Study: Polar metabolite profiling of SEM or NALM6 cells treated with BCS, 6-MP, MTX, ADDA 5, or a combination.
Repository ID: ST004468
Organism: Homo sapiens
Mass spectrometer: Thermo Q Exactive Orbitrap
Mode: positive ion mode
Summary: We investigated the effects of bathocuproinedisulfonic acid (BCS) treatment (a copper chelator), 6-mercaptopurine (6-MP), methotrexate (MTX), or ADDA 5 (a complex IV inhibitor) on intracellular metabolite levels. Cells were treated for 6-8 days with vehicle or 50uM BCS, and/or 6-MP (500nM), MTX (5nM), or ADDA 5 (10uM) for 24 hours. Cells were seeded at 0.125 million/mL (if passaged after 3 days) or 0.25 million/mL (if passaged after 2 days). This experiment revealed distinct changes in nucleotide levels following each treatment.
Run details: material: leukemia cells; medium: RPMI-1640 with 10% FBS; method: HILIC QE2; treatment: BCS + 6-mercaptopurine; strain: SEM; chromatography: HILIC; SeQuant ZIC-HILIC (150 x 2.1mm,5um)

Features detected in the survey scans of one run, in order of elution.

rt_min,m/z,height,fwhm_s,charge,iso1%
1.94,764.521,2.4e5,7,-,-
1.94,159.066,2.4e5,13,-,-
1.94,85.398,2.3e5,9,-,-
1.94,89.840,2.3e5,13,-,-
1.94,203.112,1.7e5,10,-,-
1.97,530.288,1.5e6,7,1,24
1.97,862.624,1.2e6,9,1,54
1.97,716.557,1.0e6,10,1,54
1.97,118.065,9.9e5,6,-,-
1.97,86.084,8.6e5,9,-,-
1.97,774.635,8.6e5,16,1,48
1.97,369.351,8.4e5,18,1,33
1.97,860.613,7.5e5,15,1,50
1.97,572.335,7.1e5,6,-,-
1.97,243.183,6.7e5,12,-,-
1.97,327.008,6.6e5,9,-,-
1.97,255.123,5.9e5,10,-,-
1.97,675.542,5.8e5,10,-,-
1.97,650.439,4.5e5,15,-,-
1.97,336.326,3.5e5,13,-,-
1.97,501.115,3.3e5,10,-,-
1.97,249.146,3.0e5,15,-,-
1.97,387.193,2.9e5,10,-,-
1.97,269.211,2.4e5,9,-,-
1.99,315.122,9.4e5,9,-,-
1.99,295.190,2.2e5,13,-,-
2.02,332.149,6.0e5,9,-,-
2.02,145.097,2.5e5,15,-,-
2.06,309.227,4.8e5,12,-,-
2.06,242.175,3.4e5,13,-,-
2.06,181.122,2.8e5,9,-,-
2.06,167.107,2.4e5,22,-,-
2.06,200.093,2.3e5,21,-,-
2.06,163.112,2.0e5,10,-,-
2.09,119.082,1.6e6,25,-,-
2.09,522.356,1.5e6,12,1,33
2.09,99.092,1.1e6,31,-,-
2.09,719.576,9.1e5,16,-,-
2.09,118.065,7.4e5,7,-,-
2.09,193.109,7.0e5,10,-,-
2.09,123.067,6.0e5,109,-,-
2.09,141.066,5.8e5,10,-,-
2.09,266.075,4.5e5,13,-,-
2.09,168.077,4.3e5,22,-,-
2.09,168.096,4.2e5,10,-,-
2.09,254.211,4.2e5,9,-,-
2.09,378.987,3.9e5,10,-,-
2.09,169.072,3.9e5,46,-,-
2.09,217.107,3.9e5,9,-,-
2.09,150.066,3.5e5,41,-,-
2.09,502.293,3.4e5,12,-,-
2.09,358.368,3.3e5,24,-,-
2.09,169.145,3.0e5,19,-,-
2.09,139.062,2.7e5,44,-,-
2.09,233.115,2.7e5,19,-,-
2.09,546.355,2.6e5,10,-,-
2.09,356.014,2.4e5,13,-,-
2.09,570.355,2.2e5,10,-,-
2.09,199.083,1.9e5,9,-,-
2.09,212.114,1.9e5,9,-,-
2.09,259.130,1.8e5,15,-,-
2.09,133.061,1.7e5,13,-,-
2.09,179.112,1.7e5,16,-,-
2.09,139.070,1.5e5,12,-,-
2.09,245.114,1.4e5,12,-,-
2.11,544.340,9.0e5,10,-,-
2.11,753.560,8.6e5,18,-,-
2.11,114.037,7.3e5,7,-,-
2.11,72.068,5.7e5,10,-,-
2.11,195.088,5.2e5,22,-,-
2.11,168.113,5.1e5,10,-,-
2.11,380.164,5.0e5,16,-,-
2.11,192.138,4.9e5,16,-,-
2.11,318.054,4.5e5,10,-,-
2.11,209.154,4.0e5,21,-,-
2.11,193.159,3.9e5,19,-,-
2.11,775.639,3.1e5,13,-,-
2.11,250.063,3.0e5,10,-,-
2.11,125.000,2.9e5,9,-,-
2.11,211.119,2.8e5,32,-,-
2.11,473.084,2.5e5,15,-,-
2.11,105.045,2.4e5,6,-,-
2.11,798.597,2.4e5,15,-,-
2.11,86.073,2.4e5,18,-,-
2.11,814.686,2.1e5,18,-,-
2.11,205.109,2.1e5,7,-,-
2.11,378.075,2.0e5,16,-,-
2.14,115.087,1.5e6,12,-,-
2.14,99.079,1.4e6,15,-,-
2.14,107.060,1.4e6,10,-,-
2.14,100.087,1.3e6,10,-,-
2.14,74.060,1.3e6,29,-,-
2.14,158.092,1.0e6,12,-,-
2.14,117.066,9.6e5,21,-,-
2.14,169.108,8.7e5,22,-,-
2.14,75.055,7.4e5,12,-,-
2.14,96.056,6.5e5,10,-,-
2.14,99.068,6.1e5,10,-,-
2.14,96.068,5.9e5,9,-,-
2.14,97.063,5.7e5,23,-,-
2.14,120.056,5.3e5,156,-,-
2.14,84.044,5.2e5,12,-,-
2.14,152.118,4.6e5,21,-,-
2.14,217.120,4.6e5,22,-,-
2.14,108.056,4.5e5,10,-,-
2.14,90.055,4.5e5,35,-,-
2.14,111.079,4.1e5,37,-,-
2.14,403.124,3.5e5,18,-,-
2.14,210.135,3.4e5,23,-,-
2.14,144.113,3.4e5,13,-,-
2.14,182.104,3.3e5,43,-,-
2.14,232.119,2.8e5,46,-,-
2.14,172.108,2.6e5,34,-,-
2.14,216.124,2.5e5,21,-,-
2.14,171.088,2.4e5,12,-,-
2.14,476.306,2.4e5,10,-,-
2.14,137.090,2.3e5,21,-,-
2.14,207.088,2.2e5,13,-,-
2.14,191.129,2.1e5,13,-,-
2.14,186.087,2.1e5,15,-,-
2.14,91.054,2.1e5,15,-,-
2.14,225.196,1.7e5,21,-,-
2.16,82.053,1.7e6,10,-,-
2.16,139.074,1.7e6,9,-,-
2.16,199.119,6.1e5,40,-,-
2.16,119.086,5.7e5,207,-,-
2.16,181.159,3.5e5,10,-,-
2.19,228.196,1.7e6,24,1,18
2.19,380.036,1.2e6,13,-,-
2.19,251.185,1.0e6,16,-,-
2.19,237.169,5.9e5,6,-,-
2.19,208.170,4.7e5,13,-,-
2.19,309.126,4.3e5,13,-,-
2.19,216.196,3.8e5,10,-,-
2.19,432.280,3.1e5,12,-,-
2.19,214.180,2.6e5,24,-,-
2.19,285.094,2.2e5,18,-,-
2.21,198.185,1.4e6,13,-,-
2.21,180.175,1.3e6,12,-,-
2.21,163.148,5.3e5,10,-,-
2.21,343.295,3.8e5,10,-,-
2.21,163.133,3.0e5,29,-,-
2.21,136.112,2.5e5,22,-,-
2.21,211.169,2.3e5,22,-,-
2.21,138.128,2.1e5,9,-,-
2.21,266.172,1.8e5,10,-,-
2.21,173.133,1.5e5,7,-,-
2.24,154.990,3.7e5,18,-,-
2.26,193.144,1.1e6,7,-,-
2.26,388.253,3.9e5,10,-,-
2.26,236.047,2.7e5,9,-,-
2.26,180.102,2.4e5,12,-,-
2.26,127.098,2.3e5,135,-,-
2.26,117.091,2.3e5,18,-,-
2.26,101.107,1.8e5,9,-,-
2.26,183.102,1.7e5,6,-,-
2.28,122.096,1.5e6,22,-,-
2.28,230.175,7.9e5,7,-,-
2.28,344.227,6.5e5,9,-,-
2.28,350.060,3.9e5,10,-,-
2.28,249.134,3.5e5,10,-,-
2.28,84.620,3.5e5,13,-,-
2.28,330.054,3.5e5,24,-,-
2.28,248.103,2.4e5,9,-,-
2.28,327.201,2.1e5,7,-,-
2.28,251.175,1.9e5,6,-,-
2.28,771.569,1.6e5,10,-,-
2.31,166.159,4.1e5,7,-,-
2.31,184.170,3.6e5,10,-,-
2.31,172.133,2.3e5,15,-,-
2.31,400.244,2.1e5,7,-,-
2.33,283.175,1.3e6,7,-,-
2.33,300.201,6.3e5,10,-,-
2.33,427.095,3.1e5,6,-,-
2.33,152.017,2.4e5,55,-,-
2.33,274.274,1.4e5,9,-,-
2.36,222.032,1.3e6,7,-,-
2.36,124.064,9.3e5,4,-,-
2.36,529.048,6.1e5,6,-,-
2.36,85.077,5.3e5,9,-,-
2.36,224.029,3.6e5,6,-,-
2.36,147.092,1.9e5,13,-,-
2.36,206.093,1.9e5,21,-,-
2.36,124.076,1.7e5,33,-,-
2.38,279.097,1.6e6,7,-,-
2.38,151.087,1.1e6,9,-,-
2.38,338.098,1.0e6,6,-,-
2.38,445.052,9.5e5,6,-,-
2.38,198.149,9.1e5,4,-,-
2.38,220.072,7.9e5,6,-,-
2.38,250.118,7.7e5,10,-,-
2.38,164.082,5.3e5,18,-,-
2.38,261.087,3.7e5,15,-,-
2.38,178.098,3.6e5,12,-,-
2.38,196.097,3.3e5,7,-,-
2.41,280.092,5.5e5,4,-,-
2.41,135.055,5.1e5,27,-,-
2.41,150.079,4.8e5,12,-,-
2.41,255.061,4.1e5,6,-,-
2.41,119.060,3.9e5,9,-,-
2.41,447.097,2.8e5,7,-,-
2.41,154.117,2.5e5,9,-,-
2.41,282.108,2.5e5,7,-,-
2.41,124.096,2.3e5,12,-,-
2.41,245.114,1.5e5,12,-,-
2.41,200.184,1.3e5,7,-,-
2.43,295.092,4.0e5,7,-,-
2.43,213.098,3.6e5,41,-,-
2.43,404.075,2.8e5,6,-,-
2.43,212.149,2.1e5,13,-,-
2.43,237.098,2.0e5,7,-,-
2.46,120.068,1.4e6,9,-,-
2.46,413.126,1.1e6,6,-,-
2.46,144.077,8.4e5,19,-,-
2.46,147.055,6.4e5,7,-,-
2.46,241.082,4.3e5,22,-,-
2.46,236.114,3.8e5,15,-,-
2.46,80.049,3.2e5,37,-,-
2.46,167.073,3.2e5,13,-,-
2.46,263.125,3.0e5,16,-,-
2.46,112.095,2.9e5,22,-,-
2.46,71.060,2.3e5,19,-,-
2.46,116.071,2.2e5,18,-,-
2.46,108.068,2.2e5,22,-,-
2.46,217.108,2.2e5,19,-,-
2.46,250.130,2.1e5,15,-,-
2.46,248.114,2.1e5,16,-,-
2.46,245.151,2.1e5,9,-,-
2.46,196.108,2.0e5,15,-,-
2.46,221.103,2.0e5,15,-,-
2.46,225.098,1.7e5,19,-,-
2.48,114.091,1.3e6,15,-,-
2.51,190.098,9.5e5,15,-,-
2.51,120.066,4.0e5,33,-,-
2.51,104.071,3.4e5,37,-,-
2.51,208.108,3.2e5,22,-,-
2.51,193.078,2.6e5,13,-,-
2.51,198.087,2.5e5,12,-,-
2.51,159.067,1.9e5,21,-,-
2.51,234.098,1.8e5,15,-,-
2.51,151.062,1.6e5,9,-,-
2.51,127.061,1.4e5,6,-,-
2.51,173.103,1.3e5,9,-,-
2.53,135.079,2.7e5,34,-,-
2.53,224.103,1.4e5,9,-,-
2.53,157.072,1.4e5,12,-,-
2.56,139.074,1.6e6,10,-,-
2.56,99.079,1.6e6,9,-,-
2.56,168.079,4.8e5,12,-,-
2.56,176.106,1.7e5,12,-,-
2.58,101.107,2.0e5,22,-,-
2.58,113.082,1.3e5,7,-,-
2.60,125.093,2.7e5,24,-,-
2.63,99.068,5.6e5,10,-,-
2.65,100.087,1.5e6,6,-,-
2.65,197.092,1.4e6,28,-,-
2.65,279.097,1.4e6,10,-,-
2.65,784.582,1.3e6,10,-,-
2.65,120.068,1.1e6,10,-,-
2.65,769.555,8.4e5,9,-,-
2.65,836.614,6.8e5,9,-,-
2.65,84.509,5.5e5,10,-,-
2.65,747.571,5.3e5,12,-,-
2.65,377.095,5.1e5,7,-,-
2.65,707.540,4.6e5,13,-,-
2.65,122.079,4.3e5,13,-,-
2.65,221.092,4.2e5,16,-,-
2.65,388.057,4.0e5,13,-,-
2.65,143.101,4.0e5,27,-,-
2.65,772.619,3.9e5,12,-,-
2.65,235.130,3.0e5,10,-,-
2.65,138.092,2.4e5,9,-,-
2.65,796.583,2.3e5,13,-,-
2.65,134.080,2.1e5,13,-,-
2.65,252.106,2.1e5,10,-,-
2.65,179.082,2.0e5,12,-,-
2.65,154.134,1.9e5,12,-,-
2.65,90.066,1.9e5,13,-,-
2.65,139.070,1.8e5,21,-,-
2.65,224.151,1.8e5,12,-,-
2.65,201.087,1.8e5,18,-,-
2.65,341.097,1.7e5,27,-,-
2.65,200.103,1.6e5,25,-,-
2.65,126.074,1.3e5,9,-,-
2.68,174.128,2.6e5,149,-,-
2.68,196.156,1.9e5,19,-,-
2.68,88.022,1.8e5,33,-,-
2.68,132.077,1.8e5,24,-,-
2.68,208.156,1.7e5,12,-,-
2.68,167.112,1.7e5,44,-,-
2.70,772.582,5.5e5,10,1,54
2.70,168.123,3.8e5,15,-,-
2.70,89.060,3.7e5,13,-,-
2.70,770.600,3.1e5,9,-,-
2.70,368.071,2.6e5,12,-,-
2.73,251.102,1.6e6,24,-,-
2.73,229.071,3.0e5,10,-,-
2.73,227.103,2.6e5,4,-,-
2.73,524.371,2.3e5,13,-,-
2.73,750.541,2.0e5,10,-,-
2.75,170.045,8.6e5,18,-,-
2.75,188.055,6.6e5,15,-,-
2.75,130.086,2.8e5,43,-,-
2.75,100.076,2.3e5,19,-,-
2.75,199.083,2.1e5,30,-,-
2.78,206.066,2.0e5,10,-,-
2.80,174.090,2.7e5,33,-,-
2.80,179.112,2.6e5,56,-,-
2.80,259.130,2.0e5,10,-,-
2.83,128.082,1.6e6,46,-,-
2.83,154.097,1.5e6,43,-,-
2.83,169.108,1.3e6,13,-,-
2.83,114.066,1.3e6,13,-,-
2.83,130.098,1.3e6,12,-,-
2.83,167.129,1.3e6,12,-,-
2.83,197.103,1.2e6,38,-,-
2.83,109.076,1.2e6,15,-,-
2.83,208.119,1.1e6,12,-,-
2.83,84.056,1.1e6,15,-,-
2.83,99.092,1.1e6,15,-,-
2.83,150.103,9.8e5,58,-,-
2.83,204.124,9.8e5,12,-,-
2.83,183.124,9.7e5,16,-,-
2.83,177.113,9.3e5,13,-,-
2.83,194.140,9.1e5,12,-,-
2.83,194.104,8.8e5,13,-,-
2.83,206.104,7.6e5,34,-,-
2.83,170.092,7.5e5,12,-,-
2.83,206.140,7.3e5,12,-,-
2.83,220.119,7.1e5,65,-,-
2.83,231.135,7.0e5,7,-,-
2.83,142.061,6.9e5,15,-,-
2.83,114.103,6.8e5,6,-,-
2.83,140.118,6.6e5,21,-,-
2.83,141.077,6.5e5,13,-,-
2.83,195.088,6.1e5,15,-,-
2.83,180.124,5.8e5,22,-,-
2.83,219.135,5.7e5,13,-,-
2.83,224.114,5.5e5,7,-,-
2.83,129.066,5.2e5,15,-,-
2.83,168.113,5.0e5,27,-,-
2.83,210.135,4.8e5,10,-,-
2.83,189.114,4.8e5,40,-,-
2.83,185.103,4.5e5,24,-,-
2.83,156.113,4.4e5,13,-,-
2.83,233.151,4.4e5,13,-,-
2.83,182.092,4.4e5,41,-,-
2.83,222.135,4.3e5,27,-,-
2.83,182.104,4.3e5,15,-,-
2.83,247.130,4.2e5,18,-,-
2.83,152.118,4.1e5,36,-,-
2.83,207.124,4.0e5,10,-,-
2.83,191.093,3.9e5,30,-,-
2.83,135.067,3.9e5,122,-,-
2.83,191.129,3.8e5,27,-,-
2.83,179.129,3.7e5,13,-,-
2.83,249.146,3.7e5,12,-,-
2.83,171.088,3.6e5,12,-,-
2.83,229.119,3.5e5,24,-,-
2.83,218.104,3.5e5,43,-,-
2.83,184.108,3.4e5,66,-,-
2.83,205.108,3.4e5,25,-,-
2.83,208.155,3.3e5,9,-,-
2.83,238.130,3.3e5,15,-,-
2.83,210.099,3.3e5,12,-,-
2.83,169.145,3.2e5,22,-,-
2.83,177.077,3.1e5,38,-,-
2.83,226.130,3.0e5,13,-,-
2.83,250.129,2.9e5,15,-,-
2.83,212.114,2.8e5,28,-,-
2.83,166.117,2.8e5,28,-,-
2.83,211.119,2.7e5,41,-,-
2.83,233.114,2.6e5,27,-,-
2.83,205.120,2.6e5,55,-,-
2.83,157.108,2.5e5,30,-,-
2.83,227.114,2.5e5,43,-,-
2.83,194.093,2.5e5,94,-,-
2.83,245.114,2.5e5,52,-,-
2.83,216.124,2.4e5,41,-,-
2.83,261.145,2.4e5,10,-,-
2.83,195.135,2.4e5,37,-,-
2.83,223.119,2.2e5,49,-,-
2.83,218.140,2.2e5,16,-,-
2.83,240.109,2.2e5,13,-,-
2.83,236.150,2.1e5,10,-,-
2.83,200.093,1.9e5,27,-,-
2.83,187.098,1.9e5,28,-,-
2.83,254.124,1.9e5,15,-,-
2.83,197.123,1.6e5,19,-,-
2.85,111.055,9.8e5,22,-,-
2.85,180.088,3.3e5,13,-,-
2.85,103.050,2.7e5,15,-,-
2.85,211.083,2.1e5,30,-,-
2.85,251.125,2.0e5,15,-,-
2.85,207.088,1.9e5,21,-,-
2.85,171.076,1.9e5,10,-,-
2.85,97.040,1.9e5,62,-,-
2.85,72.044,1.5e5,40,-,-
2.85,176.106,1.3e5,10,-,-
2.88,86.084,6.8e5,15,-,-
